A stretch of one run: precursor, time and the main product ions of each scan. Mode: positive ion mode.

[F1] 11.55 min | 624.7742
mz           rel_int
=========================
297.3643     1000
283.3418     808
269.3232     619
624.7800     411
324.3733     230
298.3676     220
520.7343     210
284.3468     190
510.7140     185
395.4548     175

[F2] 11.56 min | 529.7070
mz           rel_int
=========================
527.6950     1000
526.7068     549
526.7389     500
526.6932     437
125.1069     382
508.7809     373
124.1215     329
485.6854     289
326.3600     270
164.1339     255

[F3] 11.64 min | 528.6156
mz           rel_int
=========================
528.6151     1000
525.6454     784
526.6523     363
526.5948     230
287.3522     209
286.3477     205
288.3438     174
272.3272     154
254.3221     140
283.3547     135

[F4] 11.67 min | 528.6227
mz           rel_int
=========================
525.6553     1000
528.6238     937
526.6633     654
526.6011     298
167.1225     216
268.3346     195
501.2250     178
227.2844     149
255.3204     147
363.8946     147

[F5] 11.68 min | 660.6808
mz           rel_int
=========================
309.3199     1000
660.6880     669
307.2997     340
311.3394     275
310.3190     266
538.6599     207
283.2967     182
121.1177     180
658.7969     173
431.4862     167

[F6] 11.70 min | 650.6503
mz           rel_int
=========================
264.2804     1000
309.2942     809
297.2931     635
466.5649     452
647.6697     422
282.2920     384
648.7519     365
265.2862     322
284.3035     311
295.2779     297

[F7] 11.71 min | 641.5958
mz           rel_int
=========================
641.5978     1000
520.6690     210
265.3030     201
282.3087     186
264.2992     173
283.2936     155
361.3063     149
281.2809     142
482.5898     140
622.6800     140

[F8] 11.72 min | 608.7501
mz           rel_int
=========================
282.3504     1000
283.3020     652
311.3322     518
520.6504     407
255.2676     325
264.3021     263
313.3151     259
284.3185     249
278.3280     216
130.1735     200

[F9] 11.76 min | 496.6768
mz           rel_int
=========================
496.6776     1000
478.6615     152
494.6945     152
479.6671     66
493.7005     41
493.6905     40
182.2353     27
452.4785     27
480.6509     27
99.1050      26

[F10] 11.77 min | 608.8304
mz           rel_int
=========================
283.3317     1000
494.7054     222
255.2973     211
492.6801     194
492.7462     192
313.3554     175
520.7155     175
590.7451     164
590.8067     149
309.2514     142

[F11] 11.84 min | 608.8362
mz           rel_int
=========================
283.3360     1000
520.7207     525
608.8311     309
606.8326     269
521.7254     235
255.3015     227
539.7429     227
494.6949     216
506.7014     216
492.7071     214

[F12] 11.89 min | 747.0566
mz           rel_int
=========================
466.6636     1000
467.6711     632
605.7246     460
747.0622     460
184.1249     292
510.7048     252
603.6994     237
745.0370     168
242.1431     158
241.1356     149

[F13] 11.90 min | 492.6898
mz           rel_int
=========================
492.6909     1000
109.1067     59
97.1271      49
113.1006     47
188.9286     47
408.1518     44
479.1963     44
264.2703     43
490.7463     43
105.0622     42

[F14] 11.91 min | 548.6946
mz           rel_int
=========================
492.6875     1000
545.7247     880
548.6924     735
493.6887     701
243.9192     590
199.0484     581
207.2314     547
223.1909     513
345.1862     496
443.3870     487

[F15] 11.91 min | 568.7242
mz           rel_int
=========================
566.7195     1000
568.7319     771
464.6510     731
566.7855     617
510.7019     480
480.6907     476
548.7192     454
466.6600     427
549.7034     427
311.3794     383

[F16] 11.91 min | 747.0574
mz           rel_int
=========================
466.6674     1000
184.1252     409
510.7001     360
747.0596     302
603.7014     253
467.6676     224
468.6797     210
605.7244     206
341.4068     173
743.8019     157

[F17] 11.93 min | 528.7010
mz           rel_int
=========================
528.7008     1000
525.7277     653
526.7300     453
524.7487     108
507.7132     107
253.1812     104
461.7252     98
151.1225     90
467.6770     90
124.1207     79

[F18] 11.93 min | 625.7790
mz           rel_int
=========================
297.3613     1000
283.3450     622
269.3239     458
311.3819     449
284.3447     401
625.7800     238
520.7284     207
255.2987     174
298.3664     151
270.3249     137

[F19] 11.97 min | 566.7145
mz           rel_int
=========================
564.7707     1000
464.6529     723
506.7097     689
121.1352     634
510.7070     628
466.6652     617
518.6755     606
521.7278     578
520.7271     567
549.7136     567

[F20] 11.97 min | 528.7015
mz           rel_int
=========================
528.7049     1000
525.7324     827
526.7350     379
314.1626     124
479.6686     124
162.0917     117
526.5913     112
147.0484     102
510.5604     95
526.6824     92

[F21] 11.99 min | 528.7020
mz           rel_int
=========================
528.7014     1000
525.7311     903
526.7341     190
508.7167     120
507.7189     100
509.7344     99
162.0946     90
124.1188     87
490.6866     84
494.6980     84

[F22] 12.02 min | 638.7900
mz           rel_int
=========================
283.3440     1000
311.3813     592
638.7988     375
635.9056     276
636.7811     219
309.3643     213
636.9095     197
482.6629     182
132.1405     160
269.2087     117

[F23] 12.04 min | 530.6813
mz           rel_int
=========================
528.7025     1000
530.6816     486
121.1009     105
528.7656     97
121.1342     93
124.1207     88
161.1820     88
231.2774     82
509.7125     82
177.1659     81

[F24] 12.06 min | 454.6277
mz           rel_int
=========================
147.1902     1000
452.7125     882
253.8488     788
100.1390     741
98.1240      729
367.1442     706
101.0942     694
419.5083     670
452.4503     659
130.1320     647

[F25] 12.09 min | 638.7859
mz           rel_int
=========================
283.3421     1000
311.3803     777
638.7876     415
284.3462     303
312.3868     137
508.6830     131
508.7267     119
636.8976     114
482.6658     97
313.3874     76

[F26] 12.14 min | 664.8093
mz           rel_int
=========================
311.3821     1000
309.3656     834
510.7076     667
664.8101     602
662.9394     585
312.3819     395
310.3665     241
624.7497     157
202.1426     127
482.6603     127

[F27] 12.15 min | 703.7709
mz           rel_int
=========================
184.1240     1000
185.1273     209
701.8610     189
466.6593     112
125.0434     108
123.1521     105
481.6799     98
72.8952      94
402.4517     94
530.7162     89

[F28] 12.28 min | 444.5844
mz           rel_int
=========================
97.1049      1000
305.3801     855
95.1111      841
109.1320     826
271.2296     826
399.3450     826
123.1285     812
396.3669     812
414.9979     812
123.1130     783

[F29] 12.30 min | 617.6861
mz           rel_int
=========================
617.6832     1000
111.1227     274
109.1052     215
157.1730     136
508.6918     136
110.1022     123
335.3578     123
615.8026     123
482.6734     118
249.2262     112

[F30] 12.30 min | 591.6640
mz           rel_int
=========================
591.6614     1000
262.3216     496
589.6960     427
124.1299     275
283.3477     263
166.1457     218
589.7865     203
326.3895     197
588.7020     185
265.1953     182

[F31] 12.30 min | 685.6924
mz           rel_int
=========================
617.6843     1000
618.6871     472
683.7654     178
91.0012      174
683.6315     150
133.1198     143
180.1680     143
520.7250     139
317.3727     134
167.1338     131

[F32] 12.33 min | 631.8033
mz           rel_int
=========================
124.1207     1000
125.1167     242
123.1258     170
280.3434     98
269.3193     97
629.7755     86
601.9032     80
58.0084      78
122.1401     77
500.8828     76

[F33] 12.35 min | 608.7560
mz           rel_int
=========================
282.3535     1000
520.6586     275
284.3395     206
508.6167     195
606.6524     172
605.6657     134
99.0892      132
98.0815      130
326.3975     119
577.6015     119

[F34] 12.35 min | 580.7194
mz           rel_int
=========================
254.3187     1000
268.3352     465
520.6572     465
521.6692     358
311.3350     326
580.7217     270
578.6555     244
284.3319     235
578.6224     209
578.7518     209

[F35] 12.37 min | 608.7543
mz           rel_int
=========================
282.3537     1000
520.6516     253
606.6519     225
284.3308     218
606.7373     175
522.6643     133
520.7241     129
97.0947      111
590.6987     111
256.3005     108

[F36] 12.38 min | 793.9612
mz           rel_int
=========================
508.6164     1000
509.6198     347
524.6637     163
186.1008     150
591.5798     150
117.0701     138
288.7003     125
523.6814     125
506.4608     122
522.6746     122

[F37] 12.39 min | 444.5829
mz           rel_int
=========================
123.1549     1000
237.1828     879
300.0909     819
157.1487     747
422.7530     723
260.3172     711
173.1034     626
193.1747     590
279.0913     578
266.2138     566

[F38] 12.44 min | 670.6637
mz           rel_int
=========================
670.6615     1000
311.3126     314
166.1102     263
124.0948     183
167.1069     183
312.3228     141
162.1183     121
297.3032     117
668.6736     112
268.3286     89

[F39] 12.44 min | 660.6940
mz           rel_int
=========================
309.3031     1000
311.3179     789
660.6950     466
166.1139     73
312.3205     71
284.3272     69
139.1569     67
311.2386     67
592.5458     67
453.4520     62

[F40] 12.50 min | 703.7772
mz           rel_int
=========================
184.1250     1000
700.8109     176
339.3861     162
494.7044     139
523.7411     134
508.6772     124
185.1298     102
187.0882     96
200.2223     96
607.7167     93

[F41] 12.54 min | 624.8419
mz           rel_int
=========================
510.7055     1000
624.8472     750
508.6900     603
520.7409     539
622.2068     510
512.7127     485
521.7253     436
509.6992     368
283.3438     348
492.6882     338

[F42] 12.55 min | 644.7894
mz           rel_int
=========================
644.7833     1000
630.7927     811
137.1474     773
283.3448     667
220.0724     538
642.8371     538
204.9206     530
219.1472     508
285.3447     508
166.1542     492

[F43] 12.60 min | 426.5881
mz           rel_int
=========================
109.0985     1000
378.4181     986
167.1495     973
107.9987     892
203.1707     784
163.0445     729
193.1358     729
255.1939     689
243.2587     662
200.2567     648

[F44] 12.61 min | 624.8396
mz           rel_int
=========================
508.6886     1000
622.1979     948
511.7192     896
102.9578     792
510.7027     792
297.3575     729
414.0984     729
521.7274     719
240.2664     708
218.9024     698

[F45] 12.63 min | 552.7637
mz           rel_int
=========================
492.6901     1000
550.7861     707
508.6879     704
552.7670     604
510.7024     455
493.7032     430
494.6974     336
520.7227     315
495.7099     208
464.6505     185

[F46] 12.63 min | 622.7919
mz           rel_int
=========================
619.7710     1000
508.6819     892
136.9666     669
510.7083     654
464.6571     592
520.7298     546
283.3491     492
98.1339      485
109.1483     485
175.2202     477

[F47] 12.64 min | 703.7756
mz           rel_int
=========================
184.1252     1000
494.7021     187
700.8074     187
701.8308     148
185.1301     122
480.6946     120
157.1632     96
163.1358     96
605.7076     96
147.1227     90

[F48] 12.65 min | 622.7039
mz           rel_int
=========================
264.3061     1000
282.3194     197
265.3092     140
282.3509     134
252.3053     91
521.6733     85
340.3987     82
586.6667     74
253.3066     70
254.3212     64

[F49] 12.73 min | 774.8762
mz           rel_int
=========================
494.5694     1000
495.5716     448
774.8819     409
522.5985     333
643.5498     253
480.5503     230
264.2662     186
456.3189     170
771.9099     168
413.2824     161

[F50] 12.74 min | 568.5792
mz           rel_int
=========================
282.3151     1000
568.5844     998
566.6244     490
511.5705     368
311.2969     322
282.2792     260
285.2975     245
520.5744     239
283.3130     230
510.5636     219

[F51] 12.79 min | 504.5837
mz           rel_int
=========================
504.5862     1000
483.3853     52
135.1362     47
502.5804     44
435.3987     42
97.0908      41
123.1326     41
141.1759     39
125.1206     38
256.2974     38

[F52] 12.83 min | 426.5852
mz           rel_int
=========================
119.1172     1000
383.4001     920
121.1305     889
180.9098     873
255.1291     857
173.1833     841
276.2239     825
237.2026     761
281.1058     761
367.2914     746

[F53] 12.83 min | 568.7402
mz           rel_int
=========================
568.7430     1000
566.7811     617
520.7229     325
111.1466     277
123.1513     277
311.3777     265
565.7788     217
510.7021     185
293.2643     138
481.6921     138

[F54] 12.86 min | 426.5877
mz           rel_int
=========================
418.0280     1000
147.0626     986
308.3712     917
123.1150     806
157.0413     764
369.3270     764
315.2802     722
201.0960     708
311.2757     708
167.1470     694

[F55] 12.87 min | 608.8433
mz           rel_int
=========================
605.7611     1000
520.7299     834
606.7328     797
283.3383     759
521.7352     729
482.6797     684
483.6690     684
97.1282      669
608.8492     624
264.2837     586

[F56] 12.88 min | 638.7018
mz           rel_int
=========================
311.3390     1000
283.3037     975
638.6985     339
312.3457     202
284.3068     168
313.3452     71
636.7054     64
197.2192     58
285.3059     57
254.9142     55

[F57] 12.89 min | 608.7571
mz           rel_int
=========================
520.6549     1000
264.3051     837
284.3347     661
123.1377     402
605.6674     373
608.7518     328
252.3074     306
254.3202     306
606.7807     281
480.6861     277

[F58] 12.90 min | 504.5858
mz           rel_int
=========================
504.5871     1000
284.3428     87
107.1318     68
191.0858     56
228.2635     56
265.0027     53
216.9403     52
438.5281     51
98.9033      49
238.2857     49

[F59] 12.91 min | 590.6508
mz           rel_int
=========================
590.6483     1000
284.3340     216
588.5890     159
270.3191     155
587.7212     148
124.1052     143
587.6537     137
207.2050     133
538.7281     121
588.4949     117

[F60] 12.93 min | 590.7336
mz           rel_int
=========================
590.7331     1000
588.7582     394
124.1259     191
492.7130     191
335.3628     154
538.8184     147
587.6456     147
165.1863     138
587.6984     136
269.2679     129

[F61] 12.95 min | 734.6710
mz           rel_int
=========================
184.0976     1000
522.6697     141
185.1032     131
734.6693     117
538.6661     98
591.6702     86
117.1108     77
732.7621     76
235.2812     74
357.0937     74

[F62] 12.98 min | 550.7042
mz           rel_int
=========================
550.7025     1000
282.3542     557
254.3197     433
283.3559     146
255.3202     85
534.6407     71
226.2812     57
548.6562     54
240.3049     49
335.2580     49

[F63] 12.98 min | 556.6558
mz           rel_int
=========================
556.6522     1000
554.6411     415
282.3540     288
226.2808     210
536.6523     191
227.2819     164
125.0854     159
254.3208     157
393.2621     154
256.3201     147

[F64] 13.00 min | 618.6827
mz           rel_int
=========================
264.3043     1000
618.6798     541
282.3190     404
616.6761     197
252.3088     177
284.3389     152
265.3065     139
604.6993     132
168.1421     126
534.6330     115

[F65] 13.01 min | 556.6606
mz           rel_int
=========================
556.6612     1000
282.3537     458
255.3187     377
254.3204     347
521.6573     255
240.3036     250
310.3370     232
554.6486     207
554.7125     195
283.3538     193

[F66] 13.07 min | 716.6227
mz           rel_int
=========================
575.5851     1000
576.5899     520
184.0989     180
577.6011     174
306.3203     134
338.3312     125
263.2756     118
337.3167     109
282.3230     105
581.9132     92

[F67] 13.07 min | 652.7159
mz           rel_int
=========================
264.3029     1000
297.3193     756
311.3355     503
652.7182     454
282.3208     253
256.8622     191
265.3134     185
247.2709     183
634.7108     165
298.3293     161

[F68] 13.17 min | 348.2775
mz           rel_int
=========================
230.1797     1000
148.1131     337
206.1784     129
165.1430     104
248.1937     94
148.1438     93
271.2042     85
142.9754     80
266.0237     76
191.1345     73

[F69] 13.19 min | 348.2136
mz           rel_int
=========================
230.1391     1000
148.0870     280
231.1406     238
197.1065     131
246.1307     126
206.1380     119
150.0562     117
149.0182     116
160.0775     116
186.9105     114

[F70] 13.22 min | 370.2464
mz           rel_int
=========================
124.0867     1000
125.0926     239
271.1658     147
164.1190     113
189.1142     105
116.0812     96
145.0747     96
166.0960     96
204.9212     96
140.0833     95

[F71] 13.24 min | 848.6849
mz           rel_int
=========================
184.0714     1000
185.0769     166
760.5833     120
186.0787     101
782.5640     78
204.0854     72
725.5652     67
786.6124     67
845.7473     61
240.9839     55

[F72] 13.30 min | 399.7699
mz           rel_int
=========================
339.2193     1000
357.2327     836
331.2165     583
184.0697     445
321.2097     415
390.2889     381
340.2251     364
313.2046     357
264.2705     294
337.2052     255

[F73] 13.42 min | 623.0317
mz           rel_int
=========================
477.9910     1000
540.0131     724
623.0327     572
430.3164     493
334.8408     478
350.8841     478
439.4318     478
554.5684     471
194.0016     464
284.0107     449

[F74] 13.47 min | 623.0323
mz           rel_int
=========================
623.0299     1000
540.0027     693
475.9977     410
47.9903      300
287.9533     240
417.7820     240
427.1463     227
567.8799     220
501.9113     217
355.9695     193

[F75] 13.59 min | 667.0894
mz           rel_int
=========================
622.0278     1000
149.0181     162
460.9440     160
484.2911     156
439.9439     140
623.0372     140
510.8242     135
524.8671     124
532.6559     124
326.9253     122

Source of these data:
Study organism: Pseudomonas aeruginosa group
Mass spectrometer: maXis
Material: sputum culture in artificial CF medium
Setting: pH 5.5
Study: WinCF pH Experiments
Tags: cystic fibrosis
